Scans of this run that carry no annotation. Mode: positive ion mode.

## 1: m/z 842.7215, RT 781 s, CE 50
pic 110.0715 / 100; pic 148.2339 / 25

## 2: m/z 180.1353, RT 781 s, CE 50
pic 61.0589 / 44; pic 73.0752 / 100; pic 74.0787 / 45; pic 153.8664 / 35

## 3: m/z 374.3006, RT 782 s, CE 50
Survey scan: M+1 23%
pic 58.7021 / 90; pic 93.2785 / 94; pic 145.6289 / 100; pic 196.8032 / 97; pic 223.2415 / 93

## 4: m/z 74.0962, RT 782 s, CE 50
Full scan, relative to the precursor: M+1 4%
pic 46.0650 / 11; pic 74.0963 / 100

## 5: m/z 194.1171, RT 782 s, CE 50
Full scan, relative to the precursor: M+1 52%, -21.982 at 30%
pic 52.9014 / 7; pic 58.0650 / 34; pic 107.0493 / 25; pic 135.0439 / 100; pic 194.1175 / 54

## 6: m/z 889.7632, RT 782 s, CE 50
pic 110.0712 / 100; pic 120.0921 / 36; pic 208.8669 / 36; pic 629.0596 / 45; pic 762.6680 / 40

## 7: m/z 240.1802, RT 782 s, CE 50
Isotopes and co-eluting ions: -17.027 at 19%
pic 53.0431 / 67; pic 60.0547 / 100; pic 90.4687 / 84; pic 94.1995 / 95; pic 98.5753 / 78

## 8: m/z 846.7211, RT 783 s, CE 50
pic 110.0706 / 100; pic 129.1028 / 28; pic 145.0242 / 22; pic 424.4920 / 21

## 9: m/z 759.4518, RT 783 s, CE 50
pic 84.0810 / 85; pic 86.0965 / 52; pic 89.9084 / 53; pic 100.8505 / 51; pic 110.0713 / 100; pic 426.4151 / 49; pic 586.2186 / 54

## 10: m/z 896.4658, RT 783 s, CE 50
pic 110.0713 / 100; pic 120.0807 / 35; pic 129.1024 / 48; pic 170.4261 / 13; pic 228.4238 / 13

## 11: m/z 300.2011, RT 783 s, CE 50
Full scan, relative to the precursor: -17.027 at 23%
pic 51.1285 / 55; pic 77.8998 / 43; pic 84.4125 / 49; pic 114.7289 / 56; pic 125.5146 / 58; pic 126.1012 / 45; pic 126.8831 / 46; pic 228.4196 / 100

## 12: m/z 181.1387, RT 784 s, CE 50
pic 61.0589 / 40; pic 74.0784 / 100; pic 76.0940 / 5; pic 117.1033 / 3; pic 121.0872 / 21; pic 135.1140 / 10; pic 164.1121 / 5; pic 181.1387 / 23

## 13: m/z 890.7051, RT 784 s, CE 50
pic 927.4919 / 68; pic 1012.9047 / 87; pic 1025.2212 / 75; pic 1054.5914 / 84; pic 1299.0099 / 77; pic 1374.7140 / 71; pic 4466.6787 / 100; pic 5613.1733 / 81

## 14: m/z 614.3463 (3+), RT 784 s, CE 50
pic 555.1746 / 90; pic 588.8175 / 80; pic 608.9363 / 78; pic 787.1122 / 100; pic 975.6375 / 90; pic 1040.0286 / 89; pic 1127.0381 / 96

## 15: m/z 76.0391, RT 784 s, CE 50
pic 45.1204 / 52; pic 49.0711 / 55; pic 68.8770 / 57; pic 76.0396 / 100

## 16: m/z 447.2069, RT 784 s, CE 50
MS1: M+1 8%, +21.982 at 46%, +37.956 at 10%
pic 52.7711 / 51; pic 53.3060 / 52; pic 57.6486 / 52; pic 63.6123 / 53; pic 122.0377 / 51; pic 175.1178 / 100; pic 178.7947 / 60; pic 228.4321 / 61; pic 347.6399 / 60

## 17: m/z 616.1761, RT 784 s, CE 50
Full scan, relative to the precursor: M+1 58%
pic 80.0759 / 16; pic 275.2245 / 15; pic 373.2903 / 14; pic 497.1433 / 50; pic 498.1488 / 70; pic 503.7808 / 18; pic 557.1608 / 94; pic 601.8037 / 18; pic 616.1756 / 100

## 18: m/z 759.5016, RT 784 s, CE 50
pic 84.0808 / 93; pic 110.0715 / 100; pic 196.9367 / 52; pic 269.1519 / 41; pic 302.9944 / 47

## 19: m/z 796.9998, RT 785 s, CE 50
pic 419.5286 / 79; pic 460.0556 / 78; pic 468.7259 / 97; pic 478.8210 / 100; pic 491.9550 / 100; pic 495.0604 / 83; pic 496.5074 / 80; pic 506.2175 / 98; pic 553.4927 / 96; pic 669.7387 / 91; pic 671.0068 / 91; pic 693.7782 / 97; pic 715.0848 / 74; pic 745.9631 / 95

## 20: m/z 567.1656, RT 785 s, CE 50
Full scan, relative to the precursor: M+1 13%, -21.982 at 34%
pic 87.2869 / 64; pic 122.8022 / 65; pic 197.1022 / 100; pic 212.5553 / 67; pic 228.4255 / 86

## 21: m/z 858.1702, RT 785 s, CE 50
pic 108.8661 / 80; pic 110.0710 / 100; pic 121.1625 / 70; pic 387.1375 / 88

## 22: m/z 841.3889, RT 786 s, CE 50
pic 588.8297 / 87; pic 636.8453 / 91; pic 767.4413 / 100

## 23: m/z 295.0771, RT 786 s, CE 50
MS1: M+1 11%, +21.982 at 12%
pic 62.3555 / 96; pic 80.9560 / 100; pic 135.0326 / 93; pic 160.3185 / 98

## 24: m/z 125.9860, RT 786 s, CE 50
pic 72.2621 / 57; pic 108.0444 / 100; pic 120.6407 / 54

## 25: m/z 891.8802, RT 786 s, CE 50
pic 110.0711 / 100; pic 120.0809 / 28; pic 129.1023 / 23; pic 257.1788 / 19

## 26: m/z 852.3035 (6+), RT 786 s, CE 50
pic 602.2015 / 79; pic 645.8191 / 71; pic 676.7823 / 67; pic 706.7441 / 62; pic 789.8555 / 85; pic 794.6494 / 72; pic 805.6939 / 64; pic 819.1940 / 61; pic 906.3214 / 68; pic 937.7588 / 66; pic 958.9790 / 68; pic 1050.2594 / 62; pic 1150.0614 / 71; pic 1288.8263 / 61; pic 1465.1484 / 73; pic 1608.3784 / 80; pic 1660.2869 / 69; pic 1788.3931 / 66; pic 2176.0391 / 100; pic 2326.2554 / 79; pic 2403.9055 / 67; pic 2429.8960 / 68; pic 2597.0190 / 75; pic 2839.5220 / 77; pic 3050.1423 / 63; pic 3654.6326 / 86; pic 3837.1125 / 69; pic 4246.3271 / 77

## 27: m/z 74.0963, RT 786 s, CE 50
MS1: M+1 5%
pic 46.0650 / 11; pic 74.0964 / 100

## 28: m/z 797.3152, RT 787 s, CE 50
pic 434.0339 / 87; pic 492.8617 / 100

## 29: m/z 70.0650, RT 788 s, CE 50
pic 70.0650 / 100

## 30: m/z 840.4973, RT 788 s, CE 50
pic 110.0712 / 100; pic 120.0803 / 32; pic 163.1246 / 14; pic 615.2419 / 14

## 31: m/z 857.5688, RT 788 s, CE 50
pic 110.0712 / 100; pic 129.1024 / 89; pic 146.1273 / 64; pic 224.0791 / 83; pic 518.1090 / 78; pic 556.4160 / 76

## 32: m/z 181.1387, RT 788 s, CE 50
pic 61.0589 / 37; pic 74.0784 / 100; pic 75.0625 / 2; pic 76.0942 / 4; pic 117.1033 / 3; pic 121.0872 / 19; pic 135.1141 / 9; pic 164.1120 / 6; pic 181.1387 / 22

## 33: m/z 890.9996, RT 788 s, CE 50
pic 538.8488 / 100

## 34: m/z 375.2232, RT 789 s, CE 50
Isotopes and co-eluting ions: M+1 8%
pic 100.0758 / 83; pic 117.1021 / 94; pic 125.8469 / 43; pic 207.1854 / 43; pic 256.9785 / 50; pic 375.2244 / 100

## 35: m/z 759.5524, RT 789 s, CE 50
pic 86.0965 / 55; pic 110.0712 / 100; pic 129.1024 / 41; pic 144.0639 / 52; pic 144.0794 / 42; pic 414.4430 / 48; pic 522.3367 / 44; pic 550.0510 / 46

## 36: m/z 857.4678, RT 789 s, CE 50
pic 92.4445 / 94; pic 94.4783 / 77; pic 110.0709 / 100; pic 129.1031 / 96; pic 150.1783 / 82

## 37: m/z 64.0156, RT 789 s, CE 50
pic 44.0759 / 93; pic 51.8716 / 83; pic 56.2117 / 100; pic 59.6590 / 85; pic 62.0527 / 79

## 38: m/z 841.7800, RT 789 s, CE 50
pic 413.6919 / 86; pic 508.8982 / 73; pic 654.3644 / 100; pic 822.7261 / 77

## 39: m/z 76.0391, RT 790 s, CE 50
pic 76.0390 / 100

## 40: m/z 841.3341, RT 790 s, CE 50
pic 448.3994 / 100; pic 767.4449 / 94

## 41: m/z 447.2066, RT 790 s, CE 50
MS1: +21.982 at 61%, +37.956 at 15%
pic 175.1169 / 86; pic 178.2190 / 100; pic 195.8478 / 92; pic 207.0030 / 89; pic 313.3018 / 99; pic 401.0487 / 85

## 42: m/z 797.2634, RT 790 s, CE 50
pic 777.3596 / 100

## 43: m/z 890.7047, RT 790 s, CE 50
pic 448.0508 / 36; pic 448.9238 / 39; pic 490.3003 / 36; pic 654.3571 / 100; pic 739.4457 / 39; pic 791.4026 / 63; pic 831.4681 / 50

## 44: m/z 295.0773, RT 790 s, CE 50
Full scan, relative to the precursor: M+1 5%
pic 61.3403 / 81; pic 62.0284 / 97; pic 64.1882 / 77; pic 77.6586 / 66; pic 79.7938 / 100; pic 80.8192 / 70

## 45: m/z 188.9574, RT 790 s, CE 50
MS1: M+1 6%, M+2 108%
pic 55.3511 / 40; pic 62.2486 / 40; pic 74.2963 / 43; pic 106.9052 / 100; pic 117.9738 / 47

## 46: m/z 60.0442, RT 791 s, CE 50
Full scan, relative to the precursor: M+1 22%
pic 40.9105 / 1; pic 42.0338 / 2; pic 43.0178 / 40; pic 60.0443 / 100

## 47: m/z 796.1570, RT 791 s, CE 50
pic 84.0805 / 44; pic 110.0715 / 100; pic 148.6446 / 35; pic 274.7543 / 36

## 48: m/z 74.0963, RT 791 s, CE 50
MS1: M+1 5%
pic 46.0650 / 11; pic 74.0963 / 100

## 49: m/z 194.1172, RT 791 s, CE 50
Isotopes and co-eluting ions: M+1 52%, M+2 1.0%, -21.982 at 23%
pic 51.0547 / 8; pic 58.0651 / 30; pic 107.0495 / 25; pic 135.0441 / 100; pic 194.1173 / 66

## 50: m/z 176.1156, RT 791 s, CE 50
pic 60.0553 / 56; pic 70.0651 / 83; pic 71.0683 / 100; pic 117.0743 / 30; pic 131.1010 / 22

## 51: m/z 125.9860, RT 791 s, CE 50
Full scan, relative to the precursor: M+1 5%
pic 40.6710 / 73; pic 42.4079 / 62; pic 49.8789 / 60; pic 52.0227 / 63; pic 73.3199 / 66; pic 76.7746 / 78; pic 94.7779 / 65; pic 108.0439 / 100

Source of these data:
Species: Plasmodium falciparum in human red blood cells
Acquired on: Thermo Orbitrap Exploris 240
This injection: material: red blood cells; treatment: vehicle (DMSO); time: 12 h; health: infected; strain: PfD7-GFP; chromatography: HILIC; Atlantis Premier BEH Z-HILIC (100 x 2.1mm, 1.7um)
Study: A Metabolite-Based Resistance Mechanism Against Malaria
